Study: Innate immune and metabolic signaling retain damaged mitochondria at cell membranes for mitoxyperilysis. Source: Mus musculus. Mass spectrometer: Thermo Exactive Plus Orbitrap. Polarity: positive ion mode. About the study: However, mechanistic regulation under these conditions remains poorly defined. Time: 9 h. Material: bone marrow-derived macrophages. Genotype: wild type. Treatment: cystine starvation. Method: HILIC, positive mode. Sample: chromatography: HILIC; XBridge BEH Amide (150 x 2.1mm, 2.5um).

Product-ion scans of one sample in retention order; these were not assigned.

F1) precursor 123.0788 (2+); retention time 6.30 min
#mass/charge	intensity
78.034	0.02
80.049	0.31
82.053	1.00
96.044	0.06
106.029	0.03
123.079	0.04

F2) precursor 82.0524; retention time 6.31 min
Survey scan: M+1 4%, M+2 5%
#mass/charge	intensity
54.034	0.15
55.037	0.27
55.920	0.10
82.053	1.00

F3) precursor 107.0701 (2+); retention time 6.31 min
#mass/charge	intensity
66.034	1.00
79.054	0.04
80.049	0.02
89.060	0.31
91.054	0.04

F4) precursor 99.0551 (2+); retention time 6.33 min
#mass/charge	intensity
54.034	0.02
55.038	0.03
55.055	0.01
56.050	0.09
57.045	0.26
57.058	0.04
58.029	0.31
58.053	0.05
58.065	0.04
59.061	0.02
70.061	0.01
70.065	0.04
71.049	0.02
71.060	0.05
71.069	0.08
72.044	0.22
79.054	0.01
80.058	0.01
81.045	0.01
81.070	0.05
82.042	0.02
82.048	0.13
82.065	0.05
82.073	0.03
84.056	0.02
99.055	1.00

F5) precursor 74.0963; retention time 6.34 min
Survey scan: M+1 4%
#mass/charge	intensity
74.096	1.00

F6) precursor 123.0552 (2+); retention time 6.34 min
#mass/charge	intensity
78.034	0.01
80.049	0.09
82.053	0.26
96.044	0.02
106.029	0.01
123.055	1.00

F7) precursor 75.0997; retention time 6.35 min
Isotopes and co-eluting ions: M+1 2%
#mass/charge	intensity
57.045	0.01
58.029	0.01
75.100	1.00

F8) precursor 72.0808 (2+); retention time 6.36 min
#mass/charge	intensity
55.042	0.01
55.055	0.01
57.058	0.01
72.081	1.00

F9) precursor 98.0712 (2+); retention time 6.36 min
#mass/charge	intensity
53.039	0.03
54.034	0.16
55.055	0.10
56.050	0.52
57.021	0.03
57.045	0.24
68.050	0.06
69.057	0.12
70.065	0.89
71.060	0.03
71.086	0.04
79.054	0.12
81.045	0.61
81.070	0.22
83.073	0.03
98.071	1.00

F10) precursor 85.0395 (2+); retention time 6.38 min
#mass/charge	intensity
68.050	0.01
85.040	1.00

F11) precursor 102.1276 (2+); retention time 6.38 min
#mass/charge	intensity
56.050	0.03
57.070	0.08
58.065	0.04
72.081	0.02
74.024	0.10
74.060	0.05
74.096	0.11
84.044	0.03
85.028	0.01
102.128	1.00

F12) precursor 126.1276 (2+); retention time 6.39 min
#mass/charge	intensity
55.055	0.03
56.050	0.05
58.065	0.01
59.061	0.01
67.054	0.01
69.070	0.01
70.065	0.02
71.086	0.01
72.081	0.03
79.054	0.01
81.070	0.03
82.065	0.03
83.085	0.01
84.081	0.05
85.040	0.01
85.076	0.01
85.084	0.01
96.081	0.01
97.089	0.05
98.096	0.04
109.076	0.02
109.101	0.01
126.128	1.00

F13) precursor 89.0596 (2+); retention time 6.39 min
#mass/charge	intensity
54.432	0.02
54.775	0.02
58.053	0.02
61.467	0.02
63.006	0.02
63.511	0.02
65.270	0.02
65.769	0.02
70.246	0.02
71.068	0.10
72.044	0.24
72.081	0.15
76.334	0.02
89.060	1.00
91.622	0.03
93.633	0.02
97.842	0.02
101.781	0.02
102.669	0.02
108.210	0.02

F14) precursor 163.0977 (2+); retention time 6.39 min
#mass/charge	intensity
54.034	1.00
55.055	0.06
57.070	0.23
81.045	0.64
82.052	0.05
89.060	0.19
101.096	0.04
107.070	0.03
122.071	0.50
123.079	0.03
136.087	0.04
140.082	0.05
163.098	0.34

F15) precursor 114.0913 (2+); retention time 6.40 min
#mass/charge	intensity
55.055	0.01
58.065	0.03
68.050	0.01
69.070	0.04
70.065	0.07
71.049	0.01
71.069	0.01
72.081	0.11
74.047	0.01
79.054	0.04
86.060	0.03
86.096	0.02
96.081	0.05
97.065	0.02
97.084	0.02
114.091	1.00

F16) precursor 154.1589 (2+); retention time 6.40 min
#mass/charge	intensity
58.065	0.18
67.054	0.01
69.070	0.01
72.044	0.07
72.081	0.54
84.081	0.01
109.101	0.02
110.096	0.02
112.112	0.33
125.120	0.03
126.077	0.01
126.128	0.01
154.159	1.00

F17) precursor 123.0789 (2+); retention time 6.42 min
#mass/charge	intensity
78.034	0.02
80.049	0.31
82.053	1.00
96.044	0.08
106.029	0.04
123.079	0.04

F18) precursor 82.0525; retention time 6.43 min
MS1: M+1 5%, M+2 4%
#mass/charge	intensity
54.034	0.12
55.037	0.69
63.033	0.10
82.053	1.00

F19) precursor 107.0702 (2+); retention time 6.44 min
#mass/charge	intensity
66.034	1.00
79.054	0.06
80.049	0.03
89.060	0.27
91.054	0.04

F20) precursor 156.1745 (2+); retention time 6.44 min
#mass/charge	intensity
58.065	1.00
83.049	0.08
156.175	0.14

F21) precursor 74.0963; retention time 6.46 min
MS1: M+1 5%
#mass/charge	intensity
74.060	0.01
74.096	1.00

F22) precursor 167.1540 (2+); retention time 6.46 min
#mass/charge	intensity
70.065	0.05
72.081	0.08
81.070	0.03
96.081	0.18
98.096	0.06
112.112	0.03
122.096	0.26
124.112	0.16
125.082	1.00
125.107	0.02
135.104	0.02
150.128	0.26
167.154	0.77

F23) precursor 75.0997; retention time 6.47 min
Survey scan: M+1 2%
#mass/charge	intensity
58.029	0.01
75.100	1.00

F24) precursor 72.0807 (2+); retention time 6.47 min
#mass/charge	intensity
55.042	0.02
55.055	0.01
57.058	0.01
72.081	1.00

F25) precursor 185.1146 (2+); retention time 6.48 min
#mass/charge	intensity
58.065	0.07
69.070	0.03
70.065	0.12
72.081	1.00
86.096	0.21
96.081	0.06
98.096	0.14
100.112	0.05
114.091	0.21
114.128	0.08
116.107	0.03
124.112	0.02
126.128	0.03
128.107	0.02
128.143	0.04
140.107	0.03
141.139	0.17
142.123	0.10
167.154	0.04
168.138	0.07
185.115	0.55

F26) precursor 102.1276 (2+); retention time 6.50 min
#mass/charge	intensity
56.050	0.01
57.070	0.09
58.065	0.04
72.081	0.02
74.024	0.05
74.060	0.02
74.096	0.11
84.044	0.01
102.128	1.00

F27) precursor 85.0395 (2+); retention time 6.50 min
#mass/charge	intensity
85.040	1.00
85.076	0.03

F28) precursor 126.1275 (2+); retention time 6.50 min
#mass/charge	intensity
55.055	0.03
56.050	0.07
58.065	0.01
59.061	0.01
67.054	0.01
68.050	0.01
70.065	0.02
71.086	0.01
71.127	0.01
72.081	0.03
79.054	0.01
81.045	0.01
81.070	0.02
82.065	0.03
83.085	0.01
84.081	0.05
85.040	0.01
96.081	0.01
97.089	0.04
98.096	0.03
109.076	0.02
109.101	0.01
126.128	1.00

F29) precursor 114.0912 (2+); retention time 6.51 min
#mass/charge	intensity
55.055	0.01
58.065	0.03
68.050	0.01
69.070	0.04
70.065	0.08
71.049	0.01
71.069	0.01
72.081	0.13
74.047	0.01
79.054	0.05
86.060	0.03
86.096	0.02
96.081	0.05
97.065	0.02
97.084	0.02
114.091	1.00

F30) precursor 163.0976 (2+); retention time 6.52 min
#mass/charge	intensity
52.399	0.02
54.034	1.00
55.055	0.19
57.070	0.53
58.364	0.02
66.473	0.03
81.045	0.76
82.053	0.03
83.085	0.03
89.060	0.50
97.158	0.02
101.096	0.03
107.070	0.06
113.824	0.02
114.797	0.03
116.868	0.03
117.708	0.03
122.071	0.54
123.079	0.03
136.087	0.05
137.266	0.03
158.569	0.03
163.098	0.33
181.165	0.03

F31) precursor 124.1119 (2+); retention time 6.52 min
#mass/charge	intensity
79.054	0.14
81.053	0.16
81.070	0.18
82.053	0.24
83.024	0.21
83.056	0.33
83.060	0.88
96.081	0.16
124.112	1.00

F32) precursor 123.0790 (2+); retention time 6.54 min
#mass/charge	intensity
80.049	0.21
82.053	1.00
96.044	0.06
123.079	0.04

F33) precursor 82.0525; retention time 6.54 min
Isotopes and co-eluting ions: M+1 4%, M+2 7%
#mass/charge	intensity
54.034	0.47
55.038	1.00
82.053	0.82

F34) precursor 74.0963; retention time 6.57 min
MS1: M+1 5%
#mass/charge	intensity
74.096	1.00

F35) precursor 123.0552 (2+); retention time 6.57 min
#mass/charge	intensity
78.034	0.01
80.049	0.09
82.053	0.36
96.044	0.02
106.029	0.01
123.055	1.00

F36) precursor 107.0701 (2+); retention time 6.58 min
#mass/charge	intensity
56.050	0.02
63.044	0.02
66.034	1.00
79.054	0.04
89.060	0.43
91.054	0.08

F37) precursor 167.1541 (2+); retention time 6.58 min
#mass/charge	intensity
55.055	0.01
68.050	0.02
70.065	0.07
72.081	0.10
79.054	0.02
80.049	0.01
81.057	0.01
81.070	0.04
83.085	0.01
94.065	0.02
95.085	0.02
96.081	0.27
98.096	0.07
105.070	0.02
107.073	0.01
107.085	0.01
110.096	0.02
112.112	0.04
122.096	0.33
124.112	0.21
125.082	0.27
125.107	0.03
126.128	0.01
135.104	0.03
138.115	0.01
139.123	0.01
150.128	0.34
167.154	1.00

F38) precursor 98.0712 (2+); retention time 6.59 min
#mass/charge	intensity
53.039	0.01
54.034	0.15
55.055	0.06
56.050	0.35
57.021	0.04
57.045	0.23
68.050	0.03
69.057	0.09
70.065	0.59
71.060	0.03
71.086	0.03
79.054	0.09
81.045	0.61
81.070	0.15
83.073	0.02
98.071	1.00

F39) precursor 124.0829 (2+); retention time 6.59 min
#mass/charge	intensity
81.053	0.01
81.070	0.01
82.052	0.01
83.024	0.01
83.056	0.02
83.060	0.04
124.087	1.00

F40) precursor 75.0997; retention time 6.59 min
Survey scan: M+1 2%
#mass/charge	intensity
58.029	0.01
75.100	1.00

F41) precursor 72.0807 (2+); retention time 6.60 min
#mass/charge	intensity
55.042	0.01
55.055	0.01
57.058	0.01
72.081	1.00

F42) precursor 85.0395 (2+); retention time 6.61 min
#mass/charge	intensity
85.040	1.00
85.076	0.02

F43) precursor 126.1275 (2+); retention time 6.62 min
#mass/charge	intensity
55.055	0.02
56.050	0.06
58.065	0.01
59.061	0.01
67.054	0.01
68.050	0.01
69.070	0.01
70.065	0.03
71.086	0.01
72.081	0.03
79.054	0.01
81.045	0.01
81.070	0.02
82.065	0.03
83.060	0.01
83.085	0.01
84.056	0.01
84.068	0.01
84.081	0.06
85.040	0.02
85.076	0.01
96.081	0.02
97.089	0.04
98.096	0.03
109.076	0.04
109.101	0.01
126.128	1.00

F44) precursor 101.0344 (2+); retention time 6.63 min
#mass/charge	intensity
53.003	0.02
55.055	0.10
56.050	0.03
57.070	0.33
58.029	0.06
59.061	1.00
60.045	0.14
84.068	0.04
101.035	0.14

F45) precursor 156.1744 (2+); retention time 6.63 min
#mass/charge	intensity
58.065	1.00
83.049	0.08
156.175	0.28

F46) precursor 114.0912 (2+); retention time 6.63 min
#mass/charge	intensity
55.055	0.01
57.034	0.01
58.065	0.04
68.050	0.01
69.070	0.05
70.065	0.09
71.049	0.01
71.069	0.02
71.086	0.01
72.081	0.15
74.047	0.01
79.054	0.05
81.057	0.01
86.060	0.04
86.096	0.03
96.081	0.06
97.065	0.03
97.084	0.02
114.091	1.00

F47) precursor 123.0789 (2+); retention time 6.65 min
#mass/charge	intensity
80.049	0.20
82.053	1.00
96.044	0.05
123.079	0.05

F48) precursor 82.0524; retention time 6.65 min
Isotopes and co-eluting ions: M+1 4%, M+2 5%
#mass/charge	intensity
55.037	0.94
82.052	1.00

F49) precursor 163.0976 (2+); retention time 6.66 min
#mass/charge	intensity
54.034	1.00
55.055	0.07
57.070	0.30
81.045	0.69
82.053	0.03
89.060	0.23
101.096	0.08
107.070	0.03
122.071	0.57
123.079	0.03
140.082	0.02
163.098	0.29

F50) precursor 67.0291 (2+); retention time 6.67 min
#mass/charge	intensity
67.029	1.00
67.054	0.02

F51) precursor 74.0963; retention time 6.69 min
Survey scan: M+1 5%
#mass/charge	intensity
74.096	1.00
